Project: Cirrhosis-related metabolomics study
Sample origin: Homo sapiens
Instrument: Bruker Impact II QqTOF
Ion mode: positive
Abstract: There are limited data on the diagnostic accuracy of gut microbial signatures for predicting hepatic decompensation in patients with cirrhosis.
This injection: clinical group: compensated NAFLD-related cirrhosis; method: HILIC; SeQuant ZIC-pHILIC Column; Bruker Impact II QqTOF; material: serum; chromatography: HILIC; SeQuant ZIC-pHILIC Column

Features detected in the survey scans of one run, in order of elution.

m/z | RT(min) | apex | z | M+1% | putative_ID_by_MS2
241.155 | 9.53 | 2.7e3 | - | - |
198.096 | 9.58 | 2.3e5 | 1 | 8 |
180.085 | 9.58 | 9.9e4 | 1 | 10 |
163.059 | 9.58 | 4.4e4 | - | - |
145.048 | 9.58 | 2.2e4 | - | - |
162.075 | 9.58 | 1.1e4 | - | - |
85.028 | 9.58 | 8.4e3 | - | - |
127.038 | 9.58 | 6.4e3 | - | - |
97.028 | 9.58 | 4.2e3 | - | - |
144.064 | 9.58 | 2.7e3 | - | - |
143.117 | 9.58 | 2.7e3 | - | - |
132.076 | 9.63 | 1.4e5 | 1 | 5 |
104.107 | 9.68 | 1.4e6 | 1 | 7 |
383.116 | 9.72 | 7.6e3 | 1 | 16 |
129.065 | 9.75 | 1.4e4 | 1 | 6 |
166.052 | 9.80 | 2.0e4 | - | - |
187.096 | 9.80 | 3.8e3 | - | - |
169.085 | 9.80 | 3.3e3 | - | - |
90.055 | 9.85 | 2.8e5 | 1 | 4 |
270.118 | 9.85 | 1.3e4 | - | - |
205.105 | 9.85 | 7.9e3 | - | - |
164.063 | 9.85 | 3.2e3 | - | - |
169.034 | 9.94 | 5.5e4 | 1 | 6 |
134.080 | 9.94 | 3.2e3 | - | - |
120.065 | 9.97 | 1.5e5 | 1 | 6 |
203.052 | 10.02 | 2.1e4 | 1 | 10 |
102.055 | 10.02 | 1.9e4 | - | - |
74.060 | 10.02 | 1.7e4 | - | - |
259.092 | 10.02 | 1.4e4 | 1 | 16 | C10H15N2O6+
168.076 | 10.02 | 7.0e3 | - | - |
127.049 | 10.02 | 5.8e3 | 1 | 11 |
142.046 | 10.06 | 8.0e3 | - | - |
213.073 | 10.06 | 5.2e3 | - | - |
169.057 | 10.14 | 1.4e4 | - | - |
147.075 | 10.18 | 4.3e5 | 1 | 6 |
173.079 | 10.18 | 2.9e3 | - | - |
155.069 | 10.18 | 2.7e3 | - | - |
130.049 | 10.18 | 2.8e5 | 1 | 6 |
84.044 | 10.18 | 1.4e4 | - | - |
101.071 | 10.18 | 1.2e4 | - | - |
129.054 | 10.18 | 2.7e3 | - | - |
118.061 | 10.28 | 1.8e4 | - | - |
605.064 | 10.28 | 1.0e4 | - | - |
660.064 | 10.28 | 8.9e3 | - | - |
662.059 | 10.28 | 5.5e3 | - | - |
603.066 | 10.28 | 4.5e3 | - | - |
604.066 | 10.28 | 3.8e3 | - | - |
499.057 | 10.28 | 3.8e3 | - | - |
792.570 | 10.28 | 3.3e3 | - | - |
76.039 | 10.33 | 6.3e4 | - | - |
713.066 | 10.33 | 1.7e4 | 1 | 23 |
212.094 | 10.33 | 1.4e4 | 1 | 9 | C7H18NO4S+
711.069 | 10.33 | 1.4e4 | 1 | 28 |
203.051 | 10.33 | 1.2e4 | - | - |
607.061 | 10.33 | 1.0e4 | 1 | 50 |
606.062 | 10.33 | 7.8e3 | - | - |
709.072 | 10.33 | 7.5e3 | 1 | 24 |
658.067 | 10.33 | 7.4e3 | 1 | 14 |
185.080 | 10.33 | 5.6e3 | - | - |
656.070 | 10.33 | 4.6e3 | - | - |
179.038 | 10.33 | 4.2e3 | - | - |
793.570 | 10.33 | 3.8e3 | - | - |
177.042 | 10.33 | 3.7e3 | - | - |
794.567 | 10.33 | 3.7e3 | 1 | 74 |
203.090 | 10.33 | 3.5e3 | - | - |
664.058 | 10.33 | 3.4e3 | - | - |
497.061 | 10.33 | 3.2e3 | - | - |
501.054 | 10.33 | 2.7e3 | - | - |
130.108 | 10.39 | 1.7e5 | 1 | 5 | C4H12N5+
198.096 | 10.39 | 3.7e4 | 1 | 9 |
180.085 | 10.39 | 1.6e4 | - | - |
717.060 | 10.39 | 8.1e3 | 1 | 12 |
115.086 | 10.39 | 7.2e3 | - | - |
116.070 | 10.39 | 6.8e3 | - | - |
145.048 | 10.39 | 4.9e3 | - | - |
141.053 | 10.39 | 4.7e3 | - | - |
132.101 | 10.39 | 4.6e3 | - | - |
446.055 | 10.39 | 3.0e3 | 1 | 41 |
137.070 | 10.39 | 2.7e3 | - | - |
126.021 | 10.44 | 1.7e4 | - | - |
115.038 | 10.44 | 4.2e3 | - | - |
176.102 | 10.49 | 1.4e5 | 1 | 8 | C6H13N3O3 [M+H]+
159.075 | 10.49 | 1.0e5 | 1 | 7 |
133.060 | 10.49 | 2.7e4 | - | - |
113.071 | 10.49 | 6.7e3 | - | - |
175.070 | 10.49 | 6.5e3 | - | - |
87.055 | 10.49 | 3.2e3 | - | - |
148.059 | 10.54 | 8.0e5 | 1 | 6 | C5H9NO4 [M+H]+
130.049 | 10.54 | 1.9e5 | 1 | 6 |
102.055 | 10.54 | 6.1e4 | 1 | 6 |
84.044 | 10.54 | 2.8e4 | 1 | 6 |
131.033 | 10.54 | 3.1e3 | - | - |
162.075 | 10.59 | 4.4e3 | - | - |
106.050 | 10.64 | 2.6e4 | 1 | 5 | C3H8NO3+
310.113 | 10.64 | 1.1e4 | 1 | 14 |
170.041 | 10.64 | 6.0e3 | - | - |
292.103 | 10.64 | 3.1e3 | - | - |
280.139 | 10.68 | 9.9e3 | 1 | 12 | C11H22NO7+
294.155 | 10.68 | 7.0e3 | 1 | 14 |
223.092 | 10.68 | 6.0e3 | 1 | 15 |
145.049 | 10.68 | 4.1e3 | - | - |
276.144 | 10.68 | 3.4e3 | - | - |
288.075 | 10.68 | 3.1e3 | - | - |
195.031 | 10.73 | 2.0e4 | - | - | C6H11O5S+
262.128 | 10.73 | 4.1e3 | 1 | 18 |
234.096 | 10.73 | 2.6e3 | - | - |
134.044 | 10.78 | 1.2e4 | - | - |
88.039 | 10.78 | 3.4e3 | - | - |
116.034 | 10.78 | 3.2e3 | - | - |
263.085 | 10.78 | 2.6e3 | - | - |
383.117 | 10.92 | 4.3e3 | - | - |
203.052 | 10.93 | 9.4e3 | 1 | 10 |
198.096 | 10.93 | 4.0e3 | - | - |
252.107 | 11.01 | 2.7e3 | - | - | C9H18NO7+
98.975 | 11.12 | 2.7e3 | - | - |
241.030 | 12.01 | 6.0e3 | - | - | C6H12N2O4S2 [M+H]+
178.058 | 12.42 | 3.8e3 | - | - |
110.071 | 12.45 | 7.2e3 | - | - |
156.076 | 12.55 | 4.0e4 | - | - |
170.091 | 12.61 | 2.0e4 | 1 | 10 |
157.079 | 12.62 | 3.9e3 | - | - |
111.055 | 12.63 | 3.7e3 | - | - |
315.231 | 12.75 | 3.0e3 | - | - |
133.027 | 12.80 | 2.4e4 | - | - |
310.193 | 12.80 | 3.0e3 | - | - |
157.079 | 13.01 | 3.8e3 | - | - |
170.091 | 13.01 | 2.0e4 | 1 | 11 |
178.058 | 13.47 | 3.6e3 | - | - |
203.149 | 14.49 | 7.5e3 | - | - | C8H19N4O2+
189.159 | 14.61 | 8.6e3 | - | - |
175.143 | 14.76 | 3.5e3 | - | - |
161.127 | 15.34 | 9.1e3 | 1 | 12 | C7H17N2O2+
309.166 | 15.82 | 5.8e3 | 1 | 21 |
295.150 | 15.97 | 4.2e3 | 1 | 13 |
147.112 | 16.16 | 3.3e5 | 1 | 7 |
129.102 | 16.16 | 6.6e3 | - | - |
130.086 | 16.17 | 1.2e5 | 1 | 6 | C6H12NO2+
84.081 | 16.17 | 1.2e4 | - | - |
293.218 | 16.17 | 8.8e3 | - | - |
169.094 | 16.17 | 6.4e3 | - | - |
133.096 | 16.57 | 1.2e5 | 1 | 7 |
116.070 | 16.57 | 6.9e4 | 1 | 6 | C5H10NO2+
70.065 | 16.57 | 5.7e3 | - | - |
155.078 | 16.57 | 3.7e3 | - | - |
265.187 | 16.58 | 6.4e3 | - | - | C10H25N4O4+
115.086 | 16.60 | 1.7e4 | 1 | 8 |
371.213 | 16.98 | 4.2e3 | 1 | 26 | C12H28N8NaO4+
175.118 | 17.03 | 1.2e5 | 1 | 9 |
130.097 | 17.03 | 3.4e3 | - | - |
197.100 | 17.13 | 2.2e4 | 1 | 7 |
90.977 | 17.13 | 5.2e3 | - | - |
179.089 | 17.13 | 3.9e3 | - | - |
486.976 | 17.13 | 3.6e3 | - | - |
650.983 | 17.13 | 2.9e3 | - | - |
219.082 | 17.18 | 1.8e4 | 1 | 11 |
383.090 | 17.18 | 7.1e3 | 1 | 18 |
547.095 | 17.18 | 4.0e3 | 1 | 16 |
301.086 | 17.18 | 3.4e3 | - | - |
465.093 | 17.23 | 4.3e3 | - | - |
629.098 | 17.23 | 3.2e3 | 1 | 27 |
788.003 | 17.23 | 3.1e3 | 2 | 56 |
706.001 | 17.23 | 2.7e3 | 2 | 48 |
582.995 | 17.33 | 1.8e4 | - | - |
172.978 | 17.33 | 9.7e3 | 1 | 6 |
123.002 | 17.33 | 5.1e3 | - | - |
418.989 | 17.38 | 1.6e4 | - | - |
747.001 | 17.38 | 1.3e4 | 1 | 22 |
336.986 | 17.38 | 4.4e3 | - | - |
104.992 | 17.43 | 8.7e5 | - | - |
269.018 | 17.43 | 1.4e4 | - | - |
836.013 | 17.43 | 1.0e4 | 1 | 19 |
795.513 | 17.43 | 5.0e3 | - | - |
993.011 | 17.43 | 4.6e3 | 1 | 37 |
106.997 | 17.43 | 4.5e3 | - | - |
515.008 | 17.48 | 3.8e5 | 1 | 12 |
433.005 | 17.48 | 3.5e5 | - | - |
843.020 | 17.48 | 6.6e4 | 1 | 23 |
254.983 | 17.48 | 3.0e4 | 1 | 7 |
500.992 | 17.48 | 2.6e4 | - | - |
664.998 | 17.48 | 1.5e4 | 1 | 22 |
720.519 | 17.48 | 1.2e4 | 1 | 13 |
843.522 | 17.48 | 1.1e4 | 2 | 138 |
925.527 | 17.48 | 7.4e3 | 2 | 105 |
638.515 | 17.48 | 6.6e3 | 2 | 39 |
268.998 | 17.54 | 1.1e6 | 1 | 6 |
186.994 | 17.54 | 7.7e5 | 1 | 4 |
597.011 | 17.54 | 2.0e5 | 1 | 15 |
679.014 | 17.54 | 1.3e5 | 1 | 18 |
351.002 | 17.54 | 1.2e5 | 1 | 10 |
761.017 | 17.54 | 9.6e4 | 1 | 19 |
925.024 | 17.54 | 3.3e4 | 1 | 24 |
720.017 | 17.54 | 2.8e4 | 1 | 16 |
638.013 | 17.54 | 1.8e4 | 1 | 14 |
884.023 | 17.54 | 1.7e4 | 2 | 55 |
761.519 | 17.54 | 1.4e4 | 2 | 134 |
802.521 | 17.54 | 1.3e4 | 1 | 12 |
829.004 | 17.54 | 1.1e4 | - | - |
679.516 | 17.54 | 9.2e3 | 1 | 12 |
877.014 | 17.54 | 8.1e3 | 2 | 54 |
672.007 | 17.54 | 7.2e3 | - | - |
